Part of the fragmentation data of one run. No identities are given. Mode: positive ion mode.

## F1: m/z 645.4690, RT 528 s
> 30 % at m/z 645.4680.
10–30 % at m/z 333.1989; 335.2211; 643.4233.
≤ 10 % at m/z 200.9603; 311.2620; 313.2675; 363.1687; 367.2528; 389.2376; 475.3315; 526.2647; 575.4276; 577.4374.

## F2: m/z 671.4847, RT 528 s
> 30 % at m/z 605.4723; 671.4844.
10–30 % at m/z 333.2115; 606.4658.
≤ 10 % at m/z 149.1348; 184.0776; 262.9530; 335.2115; 389.2297; 603.4591; 605.3966; 669.4307; 669.4748; 669.5200.

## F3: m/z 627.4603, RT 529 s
> 30 % at m/z 627.4513.
10–30 % at m/z 289.1742; 317.2048; 560.2573; 625.4541.
≤ 10 % at m/z 109.1085; 200.9548; 226.9547; 313.2751; 339.2928; 340.2969; 373.2193; 624.0346; 624.4414.

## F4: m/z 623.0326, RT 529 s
> 30 % at m/z 475.9923; 477.9895; 540.0063; 558.0206; 623.0286.
10–30 % at m/z 331.9549; 393.9729; 413.9784; 415.9737; 455.9895; 539.9237; 541.0095; 621.4221; 621.4565.

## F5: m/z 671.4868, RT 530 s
> 30 % at m/z 605.4758; 671.4874.
10–30 % at m/z 333.1921; 603.4604; 606.4728; 669.4329; 669.4774.
≤ 10 % at m/z 135.0059; 278.2430; 335.2234; 389.2356; 601.4006; 604.4798; 607.4591.

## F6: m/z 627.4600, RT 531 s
> 30 % at m/z 627.4579.
10–30 % at m/z 289.1694; 313.2735; 317.1792; 560.2738; 624.0249; 625.4012; 625.4418.
≤ 10 % at m/z 216.9294; 226.9583; 314.2820; 317.2067; 625.0110; 625.6117.

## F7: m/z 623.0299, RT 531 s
> 30 % at m/z 393.9728; 475.9933; 477.9863; 540.0082; 558.0170; 623.0321.
10–30 % at m/z 289.9442; 331.9463; 351.9651; 373.9653; 415.9767; 455.9834; 541.0080; 621.4758.

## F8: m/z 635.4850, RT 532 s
> 30 % at m/z 633.4764; 635.4822.
10–30 % at m/z 226.9528; 323.2207; 632.4937.
≤ 10 % at m/z 200.9571; 313.2693; 324.2408; 350.2288; 351.2195; 351.2495; 379.2455; 380.2607; 631.4843.

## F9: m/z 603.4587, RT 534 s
> 30 % at m/z 603.4582.
10–30 % at m/z 319.2237.
≤ 10 % at m/z 285.2425; 291.1900; 292.2025; 313.2777; 320.2296; 347.2188; 375.2511; 376.2334; 376.2616; 601.4449; 601.5072; 601.5433.

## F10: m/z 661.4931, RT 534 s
> 30 % at m/z 659.4835; 661.4920.
10–30 % at m/z 267.1191; 323.2118; 603.4554.
≤ 10 % at m/z 339.2684; 347.2231; 349.2415; 351.2341; 379.2442; 407.2472; 604.4763; 658.4891; 659.3500.

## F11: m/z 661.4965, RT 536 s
> 30 % at m/z 659.4855; 661.4883.
10–30 % at m/z 321.1942; 323.1997; 323.2244; 379.2483; 407.2714; 603.4401; 658.4865.
≤ 10 % at m/z 269.1379; 337.1139; 347.2205; 351.2246; 605.4218.

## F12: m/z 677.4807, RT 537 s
> 30 % at m/z 675.5114; 677.4835.
10–30 % at m/z 200.9570; 363.2494; 365.2264; 674.4879; 675.3831.
≤ 10 % at m/z 313.2636; 335.2250; 363.1826; 365.1983; 367.2444; 377.2442; 673.5034.

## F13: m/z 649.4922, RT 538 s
> 30 % at m/z 647.4846; 649.4960.
10–30 % at m/z 335.2141; 407.2782; 646.4661.
≤ 10 % at m/z 163.0454; 307.1669; 311.1808; 313.1824; 315.1968; 336.2064; 337.2388; 351.2319; 646.4109.

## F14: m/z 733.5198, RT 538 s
> 30 % at m/z 730.5602; 731.5334; 731.5788; 733.5187.
10–30 % at m/z 226.9544; 435.2752; 615.4489; 729.5675.
≤ 10 % at m/z 184.0826; 200.9532; 629.4563; 703.4797; 729.5156; 730.4074.

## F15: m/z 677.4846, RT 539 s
> 30 % at m/z 675.5107; 677.4834.
10–30 % at m/z 200.9567; 335.2218; 365.2110; 544.2698; 674.4979.
≤ 10 % at m/z 335.1839; 336.2263; 363.1894; 399.2549; 421.2550; 675.3026; 675.3588.

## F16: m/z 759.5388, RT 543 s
> 30 % at m/z 184.0770; 759.5393.
10–30 % at m/z 226.9565; 757.5287.
≤ 10 % at m/z 158.9696; 185.0798; 351.2511; 352.8875; 491.3328; 585.4340; 601.4669; 617.4562; 756.5358; 757.4359.

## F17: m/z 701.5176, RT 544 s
> 30 % at m/z 226.9533; 699.5156; 701.5217.
10–30 % at m/z 158.9685; 335.2123; 630.4717; 631.4833; 633.5055.
≤ 10 % at m/z 362.9156; 391.2244; 391.2807; 433.2906; 585.4515; 698.5021.

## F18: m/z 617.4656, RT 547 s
> 30 % at m/z 617.4692.
10–30 % at m/z 305.2101; 319.2218; 455.9745; 615.4501.
≤ 10 % at m/z 158.9714; 279.1911; 305.1348; 320.2283; 331.9573; 473.2197; 539.9540; 540.0056; 614.4676.

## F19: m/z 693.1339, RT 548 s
> 30 % at m/z 633.5004; 691.1368; 691.5044; 693.1332.
10–30 % at m/z 158.9690; 216.9249; 226.9519; 295.1541; 559.4285; 634.5034; 657.5135; 689.4847; 690.5191.
≤ 10 % at m/z 184.0758.

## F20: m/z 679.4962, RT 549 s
> 30 % at m/z 677.5016; 679.4935.
10–30 % at m/z 200.9519; 313.2757; 367.2275; 544.2767; 609.4520; 676.5241; 677.3708.
≤ 10 % at m/z 421.2496; 574.4136; 609.3981; 676.4125; 676.4486.

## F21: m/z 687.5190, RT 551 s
> 30 % at m/z 687.5097.
10–30 % at m/z 349.2319; 351.2449; 407.2801; 533.3907; 685.4315; 685.5214.
≤ 10 % at m/z 209.1058; 291.1911; 379.2777; 405.2616; 406.2820; 631.4963; 657.5078.

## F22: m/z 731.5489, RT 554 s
> 30 % at m/z 729.5236; 731.5515.
10–30 % at m/z 291.1843; 313.2747; 585.4400; 660.5262; 661.4973; 728.5652.
≤ 10 % at m/z 279.2459; 319.2079; 335.2169; 501.3168; 586.4401; 601.4880.

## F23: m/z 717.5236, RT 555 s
> 30 % at m/z 715.5143; 717.5228.
10–30 % at m/z 419.2799; 497.2846; 615.4954.
≤ 10 % at m/z 319.2177; 321.2460; 461.2964; 575.5056; 589.4594; 613.4890; 657.5062; 714.4810; 714.5286.

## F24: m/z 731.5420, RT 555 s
> 30 % at m/z 729.5352; 731.5382.
10–30 % at m/z 226.9503; 291.1934; 319.2264; 585.4537; 661.4030; 661.4955; 662.4857; 728.5339.
≤ 10 % at m/z 319.2064; 447.2714; 501.3185; 661.4544.

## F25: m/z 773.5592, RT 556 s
> 30 % at m/z 771.5239; 771.5620; 773.5488.
10–30 % at m/z 184.0807; 226.9157; 226.9512; 501.3588; 505.3311; 517.3116; 519.3325; 635.4649; 704.5594; 770.5544.
≤ 10 % at m/z 703.4932.

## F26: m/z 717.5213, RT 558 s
> 30 % at m/z 715.5032; 717.5172.
10–30 % at m/z 158.9673; 319.2287; 323.1821; 461.2767; 613.4839; 615.4750; 615.5099; 647.5067; 657.4820; 714.5398; 715.3779.
≤ 10 % at m/z 575.5093.

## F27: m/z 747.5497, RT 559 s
> 30 % at m/z 744.5468; 745.5469; 747.5527.
10–30 % at m/z 184.0697; 319.2200; 489.2835; 585.4528; 611.4429; 611.4780; 612.4764; 687.5252; 743.5302; 745.3447.
≤ 10 % at m/z 587.4564.

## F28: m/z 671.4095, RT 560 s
> 30 % at m/z 535.4333.
10–30 % at m/z 536.4327; 537.4351; 669.5023.
≤ 10 % at m/z 104.9974; 273.1561; 341.2733; 363.1899; 601.4609; 629.3665; 668.3783; 669.2826; 669.4042; 671.4183.

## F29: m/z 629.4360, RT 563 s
> 30 % at m/z 319.2205; 561.4436; 562.4491.
10–30 % at m/z 291.1922; 320.2119; 375.2505; 563.4611.
≤ 10 % at m/z 299.1891; 313.2625; 319.1470; 519.4481; 561.1846; 561.2739; 561.3318.

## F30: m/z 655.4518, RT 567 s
> 30 % at m/z 587.4552; 588.4665.
10–30 % at m/z 317.2029.
≤ 10 % at m/z 149.1000; 293.2255; 311.2804; 318.2094; 319.2227; 373.1911; 373.2264; 375.2171; 587.3659; 588.3954; 589.4803.

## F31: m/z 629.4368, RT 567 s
> 30 % at m/z 561.4456; 562.4420.
10–30 % at m/z 319.2229.
≤ 10 % at m/z 293.2175; 307.2242; 317.1680; 321.2440; 367.3329; 560.2841; 561.3453; 562.2425; 563.4666; 627.4580.

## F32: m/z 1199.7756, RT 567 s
> 30 % at m/z 1199.7800.
≤ 10 % at m/z 226.9619; 291.1661; 429.0972; 430.9286; 497.9332; 559.7902.

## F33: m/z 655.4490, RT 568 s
> 30 % at m/z 587.4597; 588.4641.
10–30 % at m/z 317.2005; 319.2278; 587.3428.
≤ 10 % at m/z 293.2074; 313.2746; 321.2357; 333.2332; 345.2432; 347.2551; 359.2732; 373.2333; 589.4635.

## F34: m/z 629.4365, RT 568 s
> 30 % at m/z 319.1828; 319.2255; 561.4548; 562.4500.
10–30 % at m/z 226.9492; 263.0873; 313.2083; 313.2703; 320.2242; 339.2814; 348.2685; 375.2433; 560.2593; 561.3478.

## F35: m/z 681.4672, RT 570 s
> 30 % at m/z 613.4791; 614.4751.
10–30 % at m/z 317.2045; 549.4525; 615.4861; 679.5208; 679.5557.
≤ 10 % at m/z 151.1526; 613.3683; 615.4154; 678.3031; 678.4314; 678.4799; 679.4681.

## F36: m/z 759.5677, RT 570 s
> 30 % at m/z 757.5563; 759.5670.
10–30 % at m/z 184.0768; 213.0753; 226.9544; 291.1897; 489.3511; 585.4524; 613.4935; 756.5193; 757.4279.
≤ 10 % at m/z 319.2175; 319.2381; 503.2991.

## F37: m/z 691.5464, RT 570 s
> 30 % at m/z 689.5134; 691.5457.
10–30 % at m/z 379.2804; 687.5479; 688.5109; 688.5618.
≤ 10 % at m/z 216.9263; 351.1969; 380.2823; 405.2549; 517.3333; 633.4764; 633.5179; 688.4459.

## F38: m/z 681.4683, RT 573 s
> 30 % at m/z 613.4797; 614.4714.
10–30 % at m/z 273.1830; 613.3954; 678.5361.
≤ 10 % at m/z 119.0891; 185.0574; 549.4660; 562.4374; 613.3529; 615.5015; 616.4858; 679.4467; 679.5248.

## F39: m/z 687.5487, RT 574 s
> 30 % at m/z 685.4532; 685.5349; 687.5470.
10–30 % at m/z 273.1821; 301.2154; 549.4684.
≤ 10 % at m/z 273.1451; 293.2130; 347.2191; 375.2531; 403.2829; 407.2664; 561.4064; 685.3297.

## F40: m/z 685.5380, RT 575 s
> 30 % at m/z 685.5309.
10–30 % at m/z 273.1834; 301.2074; 549.4595; 683.5178.
≤ 10 % at m/z 226.9474; 313.2799; 347.2291; 347.2568; 549.4988; 571.4788; 614.4760; 614.5280; 615.4887.

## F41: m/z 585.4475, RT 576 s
> 30 % at m/z 585.4434.
10–30 % at m/z 529.3773.
≤ 10 % at m/z 158.9717; 176.0644; 226.9514; 530.2370; 530.3815; 583.4771.

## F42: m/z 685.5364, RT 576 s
> 30 % at m/z 685.5421.
10–30 % at m/z 347.2557; 549.4620.
≤ 10 % at m/z 301.2062; 319.2255; 321.2482; 347.2207; 375.2791; 403.2805; 407.2438; 549.4214; 571.4592; 614.4798; 683.5049.

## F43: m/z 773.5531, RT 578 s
> 30 % at m/z 639.4944; 771.5757; 773.5622.
10–30 % at m/z 184.0772; 226.9553; 253.1021; 319.2288; 517.3438; 519.3156; 613.4982; 640.4960; 769.5797; 770.5634.
≤ 10 % at m/z 341.2087.

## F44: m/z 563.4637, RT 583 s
> 30 % at m/z 563.4684.
≤ 10 % at m/z 123.1267; 197.0815; 226.9322; 561.3780; 561.4665.

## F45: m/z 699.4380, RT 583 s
> 30 % at m/z 563.4608; 564.4590.
≤ 10 % at m/z 158.9645; 285.2328; 417.2558; 549.4928; 564.3362; 564.3834; 565.4194; 565.4780; 569.4449; 635.4927; 697.5087; 697.5692.

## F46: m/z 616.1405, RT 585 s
> 30 % at m/z 616.1389.
≤ 10 % at m/z 167.0583; 169.0470; 239.0990; 240.0998; 241.0929; 285.0128; 299.0632; 301.0644; 333.2278; 356.0719; 357.0594; 358.0758; 613.4778.

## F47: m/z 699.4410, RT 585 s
> 30 % at m/z 563.4681; 564.4711.
≤ 10 % at m/z 105.0814; 140.1508; 179.0379; 229.1746; 447.2699; 449.3056; 563.3218; 564.3932; 565.4793; 633.5051; 697.5132; 699.4491.

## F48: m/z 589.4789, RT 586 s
> 30 % at m/z 589.4821.
≤ 10 % at m/z 587.4360.

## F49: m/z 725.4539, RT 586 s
> 30 % at m/z 685.4350; 686.4397.
10–30 % at m/z 589.4779.
≤ 10 % at m/z 590.4883; 591.4861; 685.2063; 687.4413; 688.4496; 703.4428.

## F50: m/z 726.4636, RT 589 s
> 30 % at m/z 685.4355; 686.4388.
10–30 % at m/z 687.4424.
≤ 10 % at m/z 589.4799; 590.4853; 688.4495; 703.4490; 726.4581.

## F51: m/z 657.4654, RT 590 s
> 30 % at m/z 589.4827; 590.4841.
≤ 10 % at m/z 285.2419; 299.1975; 301.2105; 307.2236; 327.2213; 361.2750; 589.2792; 589.8890; 591.4296; 591.4866; 654.4839; 657.4652.

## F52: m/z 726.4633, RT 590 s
> 30 % at m/z 685.4352; 686.4388.
10–30 % at m/z 687.4427.
≤ 10 % at m/z 589.4828; 590.4810; 687.3239; 688.4490; 726.4686.

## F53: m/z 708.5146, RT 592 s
> 30 % at m/z 641.5075; 642.5142.
10–30 % at m/z 495.2548; 551.3318; 607.3813; 608.3905; 706.5300.
≤ 10 % at m/z 439.2093; 496.2626; 641.3934; 643.5235; 663.4592; 664.4628; 705.5372.

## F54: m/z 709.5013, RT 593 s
> 30 % at m/z 641.5076; 642.5081.
10–30 % at m/z 495.2594; 551.3329; 641.4334; 643.5113.
≤ 10 % at m/z 301.2095; 317.2097; 551.2863; 552.3115; 552.3522; 607.3935; 663.4688; 707.5593.

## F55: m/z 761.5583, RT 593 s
> 30 % at m/z 213.0757; 761.5543.
10–30 % at m/z 184.0764; 211.0572; 313.2588; 339.2909; 480.3127; 691.5317; 758.5359; 759.4651; 759.5460; 759.5907.
≤ 10 % at m/z 479.3163; 533.3400.

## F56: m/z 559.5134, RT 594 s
> 30 % at m/z 559.5154.
≤ 10 % at m/z 335.2262.

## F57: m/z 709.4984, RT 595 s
> 30 % at m/z 641.4997; 642.5237.
10–30 % at m/z 495.2590; 496.2640; 551.3310; 607.3874; 642.4180; 663.4578; 706.5355.
≤ 10 % at m/z 317.1918; 577.4501; 643.4898; 707.4314; 707.5823.

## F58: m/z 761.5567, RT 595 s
> 30 % at m/z 213.0772; 759.5570; 761.5585.
10–30 % at m/z 101.0825; 184.0786; 211.0570; 241.1143; 479.3002; 480.3152; 505.3241; 689.5685; 690.5535; 757.5663; 758.5648.

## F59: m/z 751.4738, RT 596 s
> 30 % at m/z 615.4935; 616.5018.
10–30 % at m/z 227.0923; 617.5058; 685.4415; 748.5428; 749.5512.
≤ 10 % at m/z 158.9489; 301.2133; 493.3128; 615.3919; 616.3791; 687.5558; 748.5128.

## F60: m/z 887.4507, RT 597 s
> 30 % at m/z 158.9672; 226.9535.
10–30 % at m/z 884.6418; 884.6844; 885.6429.
≤ 10 % at m/z 135.0061; 200.9421; 269.1379; 615.5225; 749.5510; 815.5892; 819.5647; 883.6374; 884.5986.

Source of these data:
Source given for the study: animalia
Mass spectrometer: maXis
Preparation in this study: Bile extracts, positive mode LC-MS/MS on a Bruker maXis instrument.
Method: positive mode LC-MS/MS, maXis
Material: bile
Title: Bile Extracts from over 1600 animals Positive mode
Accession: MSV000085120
